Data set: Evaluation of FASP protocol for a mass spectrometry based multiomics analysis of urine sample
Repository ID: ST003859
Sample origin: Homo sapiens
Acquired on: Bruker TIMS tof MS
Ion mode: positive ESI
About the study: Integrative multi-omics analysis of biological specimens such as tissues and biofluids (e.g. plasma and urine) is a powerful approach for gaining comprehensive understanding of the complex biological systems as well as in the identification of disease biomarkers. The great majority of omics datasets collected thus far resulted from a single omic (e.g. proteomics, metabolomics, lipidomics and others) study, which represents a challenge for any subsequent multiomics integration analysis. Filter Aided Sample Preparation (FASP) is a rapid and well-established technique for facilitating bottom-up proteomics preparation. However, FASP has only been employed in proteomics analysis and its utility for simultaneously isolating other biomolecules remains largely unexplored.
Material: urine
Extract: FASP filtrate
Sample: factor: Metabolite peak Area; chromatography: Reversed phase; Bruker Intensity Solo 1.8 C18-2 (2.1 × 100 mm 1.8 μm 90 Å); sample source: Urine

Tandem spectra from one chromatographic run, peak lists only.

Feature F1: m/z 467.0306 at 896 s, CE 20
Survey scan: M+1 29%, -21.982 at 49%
[71.083, 25]
[104.104, 36]
[115.964, 22]
[127.144, 24]
[157.958, 25]
[164.973, 22]
[237.062, 21]
[300.156, 20]
[333.147, 21]
[338.169, 27]
[387.075, 63]
[423.806, 21]
[465.387, 29]
[467.034, 100]

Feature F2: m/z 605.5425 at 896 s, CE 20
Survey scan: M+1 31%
[57.070, 30]
[60.011, 6]
[70.035, 6]
[150.961, 6]
[158.812, 6]
[158.963, 26]
[226.947, 29]
[258.882, 24]
[465.234, 19]
[467.028, 13]
[502.491, 23]
[559.008, 20]
[603.532, 24]
[605.541, 100]

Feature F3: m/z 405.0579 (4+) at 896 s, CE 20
[41.038, 9]
[43.042, 10]
[57.068, 8]
[72.089, 10]
[86.095, 14]
[164.044, 9]
[184.071, 100]
[185.056, 11]
[202.061, 9]
[203.083, 10]
[264.264, 30]
[278.280, 10]
[405.055, 10]
[502.322, 9]

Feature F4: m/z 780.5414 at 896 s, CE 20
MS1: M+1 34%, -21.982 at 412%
[93.070, 6]
[146.980, 24]
[165.165, 6]
[184.071, 100]
[340.288, 6]
[575.497, 12]
[576.508, 8]
[577.530, 6]
[578.515, 5]
[597.481, 10]
[598.492, 7]
[622.789, 5]
[723.488, 6]
[780.538, 60]

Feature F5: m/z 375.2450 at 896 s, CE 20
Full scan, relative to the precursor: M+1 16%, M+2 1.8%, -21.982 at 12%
[51.974, 1]
[61.886, 1]
[90.898, 1]
[111.130, 1]
[158.962, 7]
[178.997, 1]
[211.033, 7]
[238.917, 5]
[258.064, 3]
[272.730, 1]
[295.777, 3]
[296.120, 12]
[296.149, 2]
[375.246, 100]

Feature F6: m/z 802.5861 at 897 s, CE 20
[40.961, 5]
[124.997, 7]
[146.978, 9]
[152.438, 5]
[184.071, 100]
[185.075, 8]
[419.250, 4]
[601.513, 4]
[784.574, 18]
[785.554, 4]
[785.581, 4]
[800.573, 7]
[800.658, 8]
[802.578, 8]

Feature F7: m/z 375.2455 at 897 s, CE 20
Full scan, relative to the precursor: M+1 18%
[44.049, 7]
[52.939, 4]
[53.021, 1]
[121.003, 1]
[123.043, 4]
[131.958, 1]
[219.076, 3]
[248.878, 2]
[249.108, 7]
[282.273, 8]
[294.102, 4]
[295.091, 5]
[296.123, 4]
[375.245, 100]

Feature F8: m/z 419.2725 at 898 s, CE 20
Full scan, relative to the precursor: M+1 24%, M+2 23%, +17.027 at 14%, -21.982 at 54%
[44.057, 41]
[83.088, 42]
[95.086, 49]
[97.098, 29]
[98.929, 6]
[108.080, 24]
[119.083, 31]
[128.875, 6]
[151.003, 25]
[184.070, 39]
[329.232, 31]
[345.130, 24]
[360.320, 14]
[419.272, 100]

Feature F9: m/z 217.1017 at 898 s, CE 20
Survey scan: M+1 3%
[43.017, 96]
[50.049, 18]
[72.912, 18]
[103.918, 18]
[113.931, 18]
[169.856, 18]
[203.144, 100]

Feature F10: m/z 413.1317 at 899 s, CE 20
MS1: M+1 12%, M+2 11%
[123.107, 21]
[136.930, 35]
[142.936, 100]
[149.130, 31]
[165.088, 34]
[196.058, 21]
[239.991, 22]
[253.190, 34]
[271.147, 23]
[280.268, 34]
[314.273, 18]
[340.268, 19]
[345.204, 15]
[405.305, 40]

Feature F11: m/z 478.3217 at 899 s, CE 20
[40.303, 8]
[44.049, 100]
[54.784, 8]
[57.727, 8]
[65.183, 8]
[70.611, 8]
[106.986, 35]
[109.098, 8]
[113.824, 8]
[280.000, 29]
[325.198, 57]
[339.286, 20]
[362.171, 33]
[462.296, 25]

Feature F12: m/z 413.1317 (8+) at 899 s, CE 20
[41.039, 25]
[44.013, 16]
[45.032, 14]
[121.065, 21]
[142.937, 100]
[184.073, 13]
[200.155, 16]
[253.066, 5]
[265.265, 12]
[271.155, 23]
[337.204, 14]
[507.358, 10]
[626.589, 6]
[1034.051, 22]

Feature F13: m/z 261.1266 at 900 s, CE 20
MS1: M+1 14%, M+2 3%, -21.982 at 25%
[41.039, 60]
[98.874, 7]
[106.115, 7]
[116.944, 7]
[121.946, 7]
[123.139, 7]
[129.001, 7]
[141.933, 25]
[144.021, 7]
[188.106, 63]
[204.135, 28]
[205.009, 14]
[205.143, 28]
[261.125, 100]

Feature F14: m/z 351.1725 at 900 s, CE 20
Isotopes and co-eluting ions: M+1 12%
[55.054, 36]
[143.085, 28]
[158.092, 18]
[165.086, 28]
[184.072, 45]
[189.051, 23]
[194.188, 32]
[254.097, 20]
[261.016, 31]
[264.267, 48]
[271.203, 22]
[272.120, 23]
[279.150, 16]
[351.174, 100]

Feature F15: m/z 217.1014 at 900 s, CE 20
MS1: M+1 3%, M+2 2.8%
[53.893, 20]
[54.060, 63]
[64.028, 20]
[105.904, 20]
[108.993, 20]
[115.053, 100]
[132.991, 20]
[181.855, 20]
[186.085, 20]

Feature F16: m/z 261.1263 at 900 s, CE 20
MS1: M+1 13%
[53.038, 32]
[102.058, 6]
[108.078, 42]
[163.087, 6]
[188.084, 6]
[205.013, 8]
[214.195, 6]
[261.127, 100]

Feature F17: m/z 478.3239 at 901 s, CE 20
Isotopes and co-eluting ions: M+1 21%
[44.049, 100]
[58.957, 21]
[94.095, 21]
[196.162, 21]
[215.868, 21]
[241.228, 21]
[262.951, 21]
[268.300, 21]
[339.283, 77]
[370.231, 74]
[417.305, 63]
[430.795, 93]
[459.239, 84]
[478.330, 60]

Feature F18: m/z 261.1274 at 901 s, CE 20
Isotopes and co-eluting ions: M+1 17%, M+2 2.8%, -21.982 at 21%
[51.938, 27]
[61.965, 7]
[70.002, 7]
[136.076, 39]
[146.876, 7]
[161.090, 9]
[175.088, 15]
[186.853, 7]
[188.103, 23]
[189.107, 33]
[204.133, 14]
[223.979, 7]
[261.127, 100]

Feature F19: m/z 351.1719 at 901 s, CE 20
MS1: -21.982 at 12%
[55.017, 64]
[124.999, 39]
[125.014, 61]
[145.098, 36]
[173.134, 68]
[184.071, 82]
[189.048, 39]
[209.116, 49]
[251.254, 30]
[264.263, 57]
[272.121, 25]
[278.282, 29]
[292.201, 49]
[351.173, 100]

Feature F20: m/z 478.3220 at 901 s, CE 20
[44.048, 37]
[44.539, 18]
[59.428, 18]
[62.059, 98]
[66.315, 18]
[71.072, 100]
[164.918, 63]
[181.087, 41]
[237.937, 98]
[262.253, 65]
[337.271, 84]
[339.285, 53]
[367.238, 78]
[403.277, 69]

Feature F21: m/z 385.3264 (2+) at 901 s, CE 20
[44.014, 41]
[57.078, 27]
[60.080, 39]
[87.098, 26]
[98.985, 35]
[130.064, 28]
[166.063, 30]
[184.072, 80]
[236.231, 72]
[251.252, 20]
[264.267, 100]
[266.274, 29]
[350.377, 31]
[377.315, 46]

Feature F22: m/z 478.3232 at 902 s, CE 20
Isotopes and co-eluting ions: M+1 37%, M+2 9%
[44.996, 16]
[70.063, 98]
[130.994, 16]
[131.109, 16]
[134.938, 16]
[136.998, 53]
[146.830, 16]
[165.201, 16]
[181.051, 39]
[321.069, 100]
[322.711, 16]
[423.189, 60]
[476.396, 74]
[478.326, 72]

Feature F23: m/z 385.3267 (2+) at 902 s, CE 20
[45.032, 45]
[69.068, 54]
[89.060, 38]
[116.050, 28]
[142.938, 28]
[184.070, 55]
[189.914, 26]
[263.191, 28]
[264.267, 100]
[303.304, 28]
[341.159, 28]
[354.317, 24]
[368.382, 38]
[433.326, 23]

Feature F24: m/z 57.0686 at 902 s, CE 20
[41.105, 100]

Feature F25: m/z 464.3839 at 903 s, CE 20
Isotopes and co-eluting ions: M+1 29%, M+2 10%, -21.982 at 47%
[44.049, 17]
[62.981, 22]
[118.919, 9]
[185.059, 10]
[199.092, 6]
[235.162, 12]
[244.050, 4]
[271.978, 9]
[301.153, 11]
[329.224, 5]
[377.177, 8]
[387.080, 6]
[411.192, 8]
[464.385, 100]

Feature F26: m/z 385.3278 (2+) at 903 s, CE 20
[41.039, 37]
[43.054, 33]
[55.053, 28]
[57.070, 24]
[60.079, 41]
[86.095, 23]
[125.000, 69]
[138.126, 35]
[184.071, 100]
[237.238, 21]
[264.266, 48]
[265.268, 52]
[319.144, 26]
[340.358, 21]

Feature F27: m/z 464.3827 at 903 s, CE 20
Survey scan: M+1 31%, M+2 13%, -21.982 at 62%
[55.060, 16]
[60.080, 9]
[148.925, 10]
[155.065, 8]
[163.013, 12]
[177.920, 10]
[234.038, 7]
[385.283, 7]
[387.075, 14]
[405.068, 7]
[408.199, 6]
[435.335, 12]
[443.225, 9]
[464.384, 100]

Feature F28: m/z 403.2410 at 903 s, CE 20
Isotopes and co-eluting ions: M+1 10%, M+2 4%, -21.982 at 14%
[42.013, 5]
[63.963, 5]
[86.094, 32]
[93.078, 5]
[148.048, 21]
[184.070, 59]
[186.065, 29]
[219.083, 11]
[237.089, 5]
[262.245, 11]
[264.268, 20]
[277.080, 12]
[297.241, 19]
[403.242, 100]

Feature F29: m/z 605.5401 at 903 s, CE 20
[83.924, 7]
[86.087, 7]
[103.138, 7]
[123.042, 26]
[128.950, 32]
[148.925, 25]
[265.957, 38]
[267.266, 41]
[277.135, 24]
[422.662, 8]
[437.243, 28]
[467.029, 26]
[491.241, 25]
[605.544, 100]

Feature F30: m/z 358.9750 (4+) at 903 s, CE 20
[46.521, 47]
[53.240, 24]
[54.569, 24]
[59.885, 24]
[59.989, 53]
[63.752, 24]
[66.713, 24]
[70.619, 24]
[116.048, 76]
[124.995, 92]
[211.961, 89]
[229.972, 87]
[358.978, 92]
[360.974, 100]

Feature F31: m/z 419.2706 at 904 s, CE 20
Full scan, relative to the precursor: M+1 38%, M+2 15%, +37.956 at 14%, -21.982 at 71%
[60.081, 18]
[67.053, 16]
[86.099, 14]
[98.982, 17]
[131.850, 15]
[136.048, 17]
[171.058, 15]
[184.070, 23]
[185.072, 22]
[217.050, 15]
[286.145, 14]
[302.179, 15]
[333.159, 14]
[419.271, 100]

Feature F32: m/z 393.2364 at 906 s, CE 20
[41.038, 23]
[45.035, 26]
[53.001, 21]
[55.053, 16]
[57.070, 63]
[60.083, 24]
[67.053, 21]
[85.100, 19]
[98.987, 16]
[125.000, 20]
[147.009, 16]
[184.070, 100]
[209.112, 21]
[265.270, 26]

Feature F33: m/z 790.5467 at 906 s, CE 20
[60.082, 3]
[97.099, 5]
[124.998, 5]
[126.002, 4]
[146.979, 4]
[184.049, 6]
[184.071, 100]
[185.075, 9]
[186.074, 10]
[605.539, 9]
[606.542, 8]
[788.596, 11]
[788.661, 21]
[790.554, 6]

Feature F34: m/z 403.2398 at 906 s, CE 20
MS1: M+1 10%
[44.021, 33]
[53.038, 24]
[57.072, 34]
[98.984, 36]
[123.042, 25]
[140.013, 40]
[151.042, 39]
[203.000, 25]
[207.098, 27]
[224.057, 27]
[264.265, 28]
[325.093, 34]
[355.371, 32]
[403.238, 100]

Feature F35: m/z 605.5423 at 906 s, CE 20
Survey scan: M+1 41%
[92.043, 18]
[97.875, 18]
[111.051, 18]
[201.871, 18]
[217.036, 18]
[226.889, 60]
[307.859, 18]
[325.790, 18]
[336.775, 18]
[338.274, 90]
[467.071, 36]
[490.214, 72]
[603.535, 60]
[605.534, 100]

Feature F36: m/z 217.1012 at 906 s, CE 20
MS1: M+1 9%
[54.004, 20]
[57.070, 78]
[118.154, 20]
[135.055, 20]
[142.895, 20]
[195.238, 20]
[203.142, 100]

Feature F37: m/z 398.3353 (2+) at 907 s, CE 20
[45.033, 75]
[57.069, 34]
[58.073, 29]
[61.040, 27]
[98.980, 24]
[124.999, 32]
[165.090, 30]
[177.114, 33]
[184.071, 100]
[262.249, 27]
[262.259, 23]
[264.264, 67]
[292.236, 29]
[368.384, 22]

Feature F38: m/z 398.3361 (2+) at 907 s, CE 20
[43.054, 18]
[44.049, 19]
[45.033, 72]
[53.038, 16]
[57.070, 25]
[81.069, 19]
[184.071, 100]
[262.248, 15]
[264.267, 81]
[266.285, 15]
[364.387, 15]
[390.784, 17]
[401.280, 18]
[614.462, 16]

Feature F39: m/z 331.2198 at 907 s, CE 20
[71.085, 80]
[165.092, 84]
[173.915, 36]
[242.286, 15]
[296.326, 15]
[331.221, 100]

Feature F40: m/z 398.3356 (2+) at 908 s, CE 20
[41.038, 45]
[45.033, 17]
[67.054, 22]
[71.084, 37]
[73.027, 19]
[95.081, 17]
[124.999, 28]
[184.071, 100]
[185.075, 27]
[250.251, 16]
[263.115, 18]
[264.264, 46]
[319.193, 16]
[337.161, 22]

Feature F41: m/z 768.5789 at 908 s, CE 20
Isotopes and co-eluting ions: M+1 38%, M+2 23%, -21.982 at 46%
[44.049, 15]
[124.997, 9]
[146.979, 15]
[147.133, 8]
[184.070, 100]
[247.241, 10]
[479.321, 8]
[570.451, 10]
[579.522, 7]
[624.351, 10]
[652.590, 7]
[758.561, 9]
[766.635, 8]
[768.575, 52]

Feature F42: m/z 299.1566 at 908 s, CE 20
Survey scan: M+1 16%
[45.032, 30]
[45.982, 5]
[125.090, 5]
[128.107, 5]
[143.067, 28]
[259.167, 20]
[273.221, 13]
[299.158, 100]

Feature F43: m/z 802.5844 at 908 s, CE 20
[124.997, 9]
[134.998, 4]
[146.981, 4]
[156.966, 5]
[184.071, 100]
[185.074, 6]
[200.102, 4]
[605.544, 4]
[621.474, 6]
[623.494, 4]
[641.491, 5]
[784.572, 6]
[785.568, 6]
[800.660, 6]

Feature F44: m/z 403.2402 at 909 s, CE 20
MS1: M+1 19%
[78.992, 6]
[97.996, 6]
[123.042, 24]
[147.995, 23]
[159.115, 31]
[166.060, 32]
[184.070, 47]
[192.089, 27]
[201.097, 37]
[241.861, 7]
[283.242, 8]
[310.145, 9]
[341.304, 20]
[403.241, 100]

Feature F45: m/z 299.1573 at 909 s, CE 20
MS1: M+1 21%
[41.009, 12]
[57.069, 82]
[129.974, 12]
[147.918, 12]
[238.985, 12]
[256.080, 12]
[287.753, 12]
[296.261, 12]
[299.158, 100]

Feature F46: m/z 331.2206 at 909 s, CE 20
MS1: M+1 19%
[41.921, 9]
[59.887, 9]
[61.068, 9]
[81.936, 9]
[91.052, 44]
[101.918, 9]
[105.908, 9]
[131.090, 43]
[138.881, 9]
[171.165, 9]
[184.852, 33]
[225.891, 10]
[241.953, 31]
[331.218, 100]

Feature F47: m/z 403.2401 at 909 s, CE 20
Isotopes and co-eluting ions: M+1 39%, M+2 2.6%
[74.944, 6]
[98.948, 6]
[124.999, 39]
[125.012, 12]
[152.972, 6]
[164.136, 6]
[167.175, 6]
[184.072, 100]
[262.249, 25]
[280.065, 30]
[290.859, 28]
[378.339, 36]
[387.045, 21]
[403.238, 79]

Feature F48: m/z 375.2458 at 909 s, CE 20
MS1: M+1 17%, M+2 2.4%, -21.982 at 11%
[60.044, 9]
[62.018, 2]
[79.093, 2]
[113.114, 10]
[202.074, 11]
[238.975, 2]
[275.137, 2]
[290.294, 2]
[293.821, 2]
[294.840, 2]
[315.774, 2]
[375.246, 100]

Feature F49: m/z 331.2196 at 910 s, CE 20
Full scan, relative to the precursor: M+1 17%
[70.946, 12]
[80.999, 58]
[118.089, 12]
[120.841, 12]
[132.991, 100]
[136.072, 39]
[171.824, 12]
[207.889, 12]
[242.174, 12]
[246.868, 14]
[300.344, 12]
[326.659, 12]
[331.223, 24]

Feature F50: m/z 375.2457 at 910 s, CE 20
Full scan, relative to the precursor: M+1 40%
[40.960, 6]
[46.074, 1]
[57.067, 3]
[71.084, 8]
[77.969, 3]
[201.842, 1]
[238.155, 1]
[269.336, 1]
[274.155, 1]
[296.121, 4]
[297.279, 1]
[313.828, 1]
[341.294, 4]
[375.245, 100]

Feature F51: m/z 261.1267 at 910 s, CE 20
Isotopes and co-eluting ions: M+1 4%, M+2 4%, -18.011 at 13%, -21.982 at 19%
[69.100, 6]
[105.966, 6]
[126.029, 6]
[179.961, 6]
[188.105, 24]
[189.110, 14]
[207.852, 6]
[247.936, 6]
[261.125, 100]

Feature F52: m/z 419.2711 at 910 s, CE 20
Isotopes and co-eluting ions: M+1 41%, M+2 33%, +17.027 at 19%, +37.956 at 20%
[41.973, 4]
[71.086, 28]
[90.949, 4]
[98.951, 16]
[135.863, 4]
[154.961, 27]
[180.003, 22]
[180.214, 4]
[184.072, 19]
[185.074, 30]
[197.944, 19]
[208.036, 23]
[375.230, 8]
[419.270, 100]

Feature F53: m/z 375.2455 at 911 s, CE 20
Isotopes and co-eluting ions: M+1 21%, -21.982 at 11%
[55.950, 2]
[87.079, 10]
[128.093, 2]
[138.895, 2]
[143.049, 2]
[159.081, 2]
[164.919, 2]
[222.019, 10]
[249.105, 5]
[251.049, 2]
[296.121, 6]
[300.306, 2]
[305.847, 2]
[375.245, 100]

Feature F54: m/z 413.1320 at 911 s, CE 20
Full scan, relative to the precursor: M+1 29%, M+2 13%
[60.079, 12]
[61.037, 3]
[124.995, 7]
[135.115, 13]
[136.045, 14]
[142.936, 100]
[143.936, 8]
[199.142, 3]
[227.123, 11]
[279.139, 10]
[296.264, 12]
[388.184, 12]
[394.337, 7]
[395.296, 6]

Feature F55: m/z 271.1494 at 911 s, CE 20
[41.039, 100]
[45.033, 93]
[51.411, 21]
[65.783, 21]
[66.069, 21]
[67.560, 21]
[71.710, 21]
[77.049, 21]
[79.216, 21]
[80.136, 21]
[86.466, 21]
[189.050, 91]
[210.191, 91]
[254.241, 86]

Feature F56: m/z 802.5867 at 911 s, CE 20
[45.032, 3]
[57.070, 4]
[124.995, 5]
[142.942, 3]
[146.979, 7]
[184.071, 100]
[185.075, 6]
[216.918, 4]
[465.245, 3]
[507.841, 4]
[784.577, 7]
[785.583, 10]
[786.578, 3]
[800.572, 7]

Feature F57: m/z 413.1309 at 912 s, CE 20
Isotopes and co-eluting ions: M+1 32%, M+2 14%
[45.033, 19]
[50.917, 5]
[61.038, 27]
[64.091, 5]
[67.054, 30]
[121.062, 26]
[142.936, 100]
[144.985, 22]
[148.002, 20]
[247.201, 10]
[251.253, 17]
[262.873, 5]
[284.695, 5]
[329.154, 25]

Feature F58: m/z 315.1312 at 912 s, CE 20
[43.017, 55]
[55.987, 15]
[73.026, 100]
[79.636, 15]
[111.847, 15]
[116.708, 15]
[158.222, 15]
[161.627, 15]
[209.196, 15]
[224.827, 15]
[227.910, 15]
[250.705, 15]
[253.723, 15]
[265.506, 15]

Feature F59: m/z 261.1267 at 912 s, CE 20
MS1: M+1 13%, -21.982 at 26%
[107.082, 41]
[124.865, 11]
[133.098, 52]
[159.002, 11]
[168.137, 11]
[168.172, 11]
[199.795, 21]
[261.127, 100]

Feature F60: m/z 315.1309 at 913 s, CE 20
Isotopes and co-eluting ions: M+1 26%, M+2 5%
[40.960, 65]
[41.038, 100]
[51.941, 52]
[88.072, 88]
[184.888, 77]
[299.974, 14]
[311.100, 14]

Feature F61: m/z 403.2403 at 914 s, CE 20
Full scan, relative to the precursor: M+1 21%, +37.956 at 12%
[60.011, 7]
[62.980, 31]
[74.068, 44]
[96.000, 7]
[125.000, 36]
[146.124, 7]
[184.072, 54]
[184.087, 28]
[204.090, 28]
[245.009, 34]
[247.288, 7]
[263.066, 31]
[290.337, 7]
[403.243, 100]

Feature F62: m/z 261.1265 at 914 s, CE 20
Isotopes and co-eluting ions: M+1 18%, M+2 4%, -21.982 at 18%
[59.961, 15]
[67.934, 31]
[90.946, 8]
[144.179, 8]
[261.126, 100]

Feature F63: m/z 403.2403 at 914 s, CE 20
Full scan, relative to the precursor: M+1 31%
[44.965, 7]
[99.095, 7]
[104.113, 7]
[119.889, 7]
[156.086, 7]
[185.072, 23]
[191.196, 7]
[218.133, 8]
[225.959, 7]
[230.270, 7]
[248.196, 33]
[258.904, 25]
[297.233, 38]
[403.236, 100]

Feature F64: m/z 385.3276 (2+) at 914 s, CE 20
[41.038, 33]
[42.042, 13]
[43.053, 22]
[60.044, 16]
[67.053, 14]
[140.993, 15]
[184.072, 100]
[216.869, 16]
[263.249, 10]
[264.265, 18]
[264.314, 13]
[285.101, 12]
[327.187, 9]
[387.243, 14]

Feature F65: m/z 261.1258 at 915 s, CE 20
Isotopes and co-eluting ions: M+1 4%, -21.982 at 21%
[131.066, 11]
[138.098, 65]
[156.071, 11]
[171.198, 11]
[179.064, 11]
[205.142, 11]
[223.965, 11]
[259.071, 11]
[261.125, 100]

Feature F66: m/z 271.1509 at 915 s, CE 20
[59.047, 100]
[59.855, 19]
[60.252, 19]
[79.819, 19]
[93.713, 19]
[117.596, 19]
[127.922, 19]
[150.874, 19]
[151.023, 19]
[152.192, 19]
[167.083, 83]
[191.081, 83]
[242.249, 100]
[254.244, 92]

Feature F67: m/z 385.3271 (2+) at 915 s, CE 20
[55.055, 15]
[57.070, 13]
[57.077, 30]
[60.045, 45]
[95.083, 6]
[123.115, 10]
[134.088, 15]
[140.031, 30]
[165.089, 15]
[184.070, 100]
[236.238, 24]
[264.267, 45]
[271.059, 20]
[387.198, 18]

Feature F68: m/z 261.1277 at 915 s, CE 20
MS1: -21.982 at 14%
[60.972, 7]
[96.941, 37]
[146.160, 7]
[169.835, 7]
[186.055, 7]
[214.154, 7]
[221.820, 7]
[261.128, 100]

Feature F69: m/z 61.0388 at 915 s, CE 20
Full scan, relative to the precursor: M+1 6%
[50.836, 100]
[52.317, 100]

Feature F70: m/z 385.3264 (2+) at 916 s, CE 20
[43.054, 29]
[45.033, 22]
[55.056, 22]
[60.045, 19]
[65.038, 30]
[86.096, 17]
[104.104, 19]
[124.999, 19]
[184.071, 100]
[264.266, 29]
[324.323, 14]
[338.366, 18]
[350.374, 26]
[368.389, 15]

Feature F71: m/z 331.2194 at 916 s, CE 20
[53.980, 8]
[57.068, 48]
[59.031, 36]
[84.954, 8]
[91.052, 49]
[93.075, 34]
[112.847, 8]
[166.834, 8]
[173.124, 8]
[176.942, 8]
[200.104, 8]
[224.902, 8]
[229.984, 8]
[331.220, 100]

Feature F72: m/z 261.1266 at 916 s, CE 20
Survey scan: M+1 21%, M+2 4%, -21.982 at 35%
[86.868, 8]
[87.923, 8]
[91.117, 8]
[116.089, 8]
[257.914, 8]
[261.126, 100]

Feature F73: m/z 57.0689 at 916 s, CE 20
[56.355, 100]

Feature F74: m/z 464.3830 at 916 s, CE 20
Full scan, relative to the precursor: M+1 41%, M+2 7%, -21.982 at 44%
[62.980, 5]
[68.058, 9]
[169.917, 2]
[211.044, 10]
[226.030, 5]
[279.022, 5]
[283.064, 6]
[291.090, 11]
[292.267, 4]
[326.665, 6]
[352.277, 6]
[363.245, 4]
[420.038, 2]
[464.383, 100]

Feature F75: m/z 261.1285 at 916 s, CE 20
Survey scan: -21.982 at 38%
[53.039, 52]
[133.098, 15]
[179.961, 15]
[197.843, 15]
[228.765, 15]
[235.866, 15]
[245.054, 15]
[250.188, 15]
[261.129, 100]

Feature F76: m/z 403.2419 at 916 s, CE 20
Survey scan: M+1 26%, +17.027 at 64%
[55.054, 23]
[71.034, 4]
[81.071, 22]
[118.104, 4]
[123.040, 21]
[124.996, 20]
[146.864, 4]
[159.955, 4]
[174.803, 4]
[184.073, 18]
[261.808, 4]
[278.282, 15]
[401.061, 14]
[403.242, 100]

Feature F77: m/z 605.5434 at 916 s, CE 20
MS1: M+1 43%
[72.045, 6]
[133.060, 23]
[135.115, 27]
[145.856, 6]
[199.904, 6]
[268.877, 6]
[322.237, 6]
[331.220, 100]
[344.313, 25]
[368.767, 6]
[497.047, 15]
[554.356, 23]
[603.522, 16]
[605.541, 11]

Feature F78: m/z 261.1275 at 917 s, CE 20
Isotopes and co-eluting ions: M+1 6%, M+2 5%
[80.896, 9]
[112.914, 9]
[227.834, 9]
[241.123, 9]
[242.247, 30]
[261.131, 100]

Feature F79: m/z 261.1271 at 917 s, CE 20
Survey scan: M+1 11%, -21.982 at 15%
[63.993, 5]
[66.041, 5]
[168.996, 5]
[190.207, 5]
[194.863, 5]
[261.128, 100]

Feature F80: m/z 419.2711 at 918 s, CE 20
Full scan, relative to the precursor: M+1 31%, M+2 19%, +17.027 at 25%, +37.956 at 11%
[57.033, 8]
[81.069, 17]
[124.999, 7]
[139.965, 14]
[149.021, 18]
[155.009, 11]
[181.049, 9]
[184.885, 8]
[196.172, 9]
[246.219, 6]
[279.227, 11]
[379.104, 10]
[401.218, 13]
[419.273, 100]

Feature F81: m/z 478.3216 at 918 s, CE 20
[45.032, 15]
[52.727, 15]
[70.065, 100]
[97.415, 16]
[106.987, 53]
[166.061, 42]
[220.059, 45]
[262.222, 27]
[296.140, 53]
[308.292, 76]
[363.192, 26]
[395.148, 56]
[413.187, 73]
[439.230, 44]

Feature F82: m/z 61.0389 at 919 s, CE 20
[41.948, 100]
[47.801, 100]
[51.195, 100]
[57.589, 100]

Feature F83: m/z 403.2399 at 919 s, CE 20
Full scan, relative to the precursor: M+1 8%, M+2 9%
[43.054, 29]
[56.047, 8]
[67.053, 19]
[86.094, 26]
[118.017, 5]
[135.115, 22]
[155.157, 5]
[157.164, 5]
[184.071, 48]
[235.072, 22]
[253.263, 8]
[277.083, 10]
[325.098, 17]
[403.240, 100]

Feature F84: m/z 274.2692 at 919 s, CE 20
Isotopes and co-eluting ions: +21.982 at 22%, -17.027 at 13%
[56.964, 36]
[73.027, 100]
[90.862, 11]
[96.944, 11]
[220.997, 11]
[230.241, 43]
[266.880, 11]
[274.269, 57]

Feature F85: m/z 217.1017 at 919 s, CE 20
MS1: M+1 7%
[47.912, 11]
[61.017, 100]
[64.889, 11]
[71.885, 11]
[99.132, 11]
[120.104, 11]
[132.901, 11]
[213.069, 11]

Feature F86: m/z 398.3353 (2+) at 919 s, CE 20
[41.039, 16]
[43.054, 50]
[43.071, 15]
[45.033, 55]
[57.070, 32]
[60.081, 15]
[62.045, 13]
[82.064, 18]
[83.083, 17]
[104.105, 26]
[124.997, 17]
[165.086, 24]
[184.071, 100]
[264.264, 38]

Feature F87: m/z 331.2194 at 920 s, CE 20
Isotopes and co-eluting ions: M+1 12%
[43.062, 16]
[60.044, 24]
[84.864, 7]
[163.107, 7]
[185.879, 7]
[191.001, 35]
[254.753, 16]
[289.163, 32]
[331.224, 100]

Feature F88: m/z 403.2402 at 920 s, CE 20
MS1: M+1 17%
[80.945, 16]
[82.895, 4]
[98.084, 4]
[158.070, 22]
[184.073, 23]
[214.227, 4]
[236.081, 20]
[238.271, 4]
[251.144, 4]
[255.024, 4]
[403.239, 100]

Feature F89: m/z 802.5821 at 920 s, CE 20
[105.108, 5]
[164.918, 7]
[166.059, 4]
[184.071, 100]
[185.073, 9]
[186.075, 7]
[262.882, 4]
[623.500, 5]
[782.561, 6]
[784.573, 12]
[785.570, 10]
[786.583, 5]
[800.566, 8]
[800.660, 5]

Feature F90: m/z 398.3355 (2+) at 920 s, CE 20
[41.040, 27]
[43.053, 33]
[45.033, 32]
[57.069, 27]
[60.080, 29]
[61.038, 22]
[71.085, 27]
[95.084, 27]
[124.997, 30]
[178.035, 25]
[184.072, 100]
[185.010, 20]
[248.238, 22]
[262.250, 23]

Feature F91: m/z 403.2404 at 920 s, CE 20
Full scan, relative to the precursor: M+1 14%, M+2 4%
[70.064, 26]
[72.955, 5]
[170.865, 5]
[173.056, 30]
[184.070, 100]
[185.074, 19]
[211.072, 26]
[212.105, 5]
[254.053, 19]
[256.817, 6]
[257.146, 14]
[275.098, 5]
[317.095, 18]
[403.243, 94]
